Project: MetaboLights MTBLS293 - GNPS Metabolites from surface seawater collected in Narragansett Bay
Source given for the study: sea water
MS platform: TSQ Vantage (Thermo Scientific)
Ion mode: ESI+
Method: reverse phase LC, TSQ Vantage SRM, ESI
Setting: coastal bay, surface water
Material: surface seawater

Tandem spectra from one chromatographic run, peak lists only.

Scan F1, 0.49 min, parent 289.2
strong (>30%): 247.9
medium (5-30%): 270.9 289.1 177.0 144.9 199.0 251.0 257.3 243.0 158.9

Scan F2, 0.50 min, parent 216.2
strong (>30%): 174.8 198.1 171.1
medium (5-30%): 216.1 170.0 187.9 207.1 157.0 199.1 159.0

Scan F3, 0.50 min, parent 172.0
strong (>30%): 88.9 125.9
medium (5-30%): 172.1 89.9 155.0 154.0 130.9 71.9 116.0
weak (<5%): 130.1

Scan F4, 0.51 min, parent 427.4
strong (>30%): 269.8 269.0 288.1 296.9 129.0 129.9 327.0 409.7 287.4 383.1

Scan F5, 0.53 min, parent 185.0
strong (>30%): 143.9 167.0
medium (5-30%): 140.8 149.1 142.0 139.1 140.0
weak (<5%): 153.2 185.0 157.2

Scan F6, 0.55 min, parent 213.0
strong (>30%): 166.8 195.1
medium (5-30%): 171.8 177.1 170.0 88.1 185.0 163.1 194.1 201.5

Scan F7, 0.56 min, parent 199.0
strong (>30%): 199.1 157.9 82.9 97.0 107.0
medium (5-30%): 120.9 68.9 94.9 80.9 181.1

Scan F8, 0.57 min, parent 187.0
strong (>30%): 145.8 124.8 142.9 114.9
medium (5-30%): 96.8 169.1 88.0 187.0 164.0 154.9

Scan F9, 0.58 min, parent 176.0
strong (>30%): 158.0
medium (5-30%): 129.8 164.0 131.0 154.7 159.0 140.0 135.0 133.9 88.9

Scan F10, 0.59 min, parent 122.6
strong (>30%): 101.6 103.9
medium (5-30%): 94.8 88.0
weak (<5%): 93.8 106.0 99.0 111.0 79.0 122.9

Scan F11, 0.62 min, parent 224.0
strong (>30%): 182.9 177.9
medium (5-30%): 177.0 165.0 200.8 206.1 121.0 224.1 207.2
weak (<5%): 161.1

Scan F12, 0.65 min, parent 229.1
strong (>30%): 211.1 146.9 128.9
medium (5-30%): 187.8 193.1 229.0
weak (<5%): 187.0 201.1 141.0 123.1

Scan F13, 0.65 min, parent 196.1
strong (>30%): 154.9
medium (5-30%): 161.1 179.1 178.1 149.9 154.0 196.2 153.1 84.0 168.1

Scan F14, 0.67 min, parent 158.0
strong (>30%): 116.9 158.0
medium (5-30%): 106.8 102.0
weak (<5%): 140.1 137.1

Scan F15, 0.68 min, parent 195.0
strong (>30%): 153.9
medium (5-30%): 166.0 135.1 177.0 195.0 138.1 173.9
weak (<5%): 152.9 58.0 89.0

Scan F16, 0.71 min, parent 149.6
strong (>30%): 105.8 130.9 121.2
medium (5-30%): 132.0 128.4 105.0 122.0 103.0 87.0 129.0

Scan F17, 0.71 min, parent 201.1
strong (>30%): 183.0 128.9 159.9
medium (5-30%): 111.1 114.0 165.2 141.0 101.0 159.0 201.1

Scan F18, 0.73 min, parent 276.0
strong (>30%): 234.9
medium (5-30%): 258.2 197.2 203.0 252.8 232.0 239.1 150.3
weak (<5%): 149.0 139.1

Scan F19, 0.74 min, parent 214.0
strong (>30%): 158.0 172.9
medium (5-30%): 196.1 195.2 163.0 171.0 214.1 193.2 197.1 125.0

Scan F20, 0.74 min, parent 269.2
strong (>30%): 251.1 155.1
medium (5-30%): 215.1 227.9 227.3 225.1 233.0 224.0 135.1 139.1

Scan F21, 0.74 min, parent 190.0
strong (>30%): 148.9
medium (5-30%): 173.0 172.0 162.2 190.0 169.0 145.0 131.1 134.1 157.9

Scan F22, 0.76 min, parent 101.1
strong (>30%): 59.8 83.0 58.8
medium (5-30%): 73.8 73.1 72.0
weak (<5%): 54.9 83.8 57.7 55.9

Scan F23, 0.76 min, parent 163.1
strong (>30%): 120.9 121.9 107.0 144.9
medium (5-30%): 90.9 163.0 119.9 88.8 73.0 138.9

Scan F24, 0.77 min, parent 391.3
strong (>30%): 150.0 148.8 150.9
medium (5-30%): 167.1 281.0 303.1 347.0 260.2 335.0 280.0

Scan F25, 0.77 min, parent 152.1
strong (>30%): 135.0 107.9 152.0 111.0 133.8 131.6 125.0 124.0 109.9
medium (5-30%): 106.8

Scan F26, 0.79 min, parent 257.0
strong (>30%): 210.8 239.2 215.9
medium (5-30%): 215.1 257.1 182.9 233.6 238.2 130.1 227.0

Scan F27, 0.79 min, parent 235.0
strong (>30%): 179.0 193.9
medium (5-30%): 235.0 217.1 211.7 163.1 188.9 192.9
weak (<5%): 123.0 206.9

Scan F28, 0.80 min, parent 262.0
strong (>30%): 220.9 220.1 262.2
medium (5-30%): 244.2 218.8 132.9 243.3 234.2 245.2 180.0

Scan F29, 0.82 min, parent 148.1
strong (>30%): 129.9 148.0
medium (5-30%): 127.5 106.9 105.0 113.0 101.9 88.0 102.4 135.7

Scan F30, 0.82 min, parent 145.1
strong (>30%): 126.9 103.8 72.9
medium (5-30%): 99.1 84.9 103.1 100.9 128.0 145.1 99.8
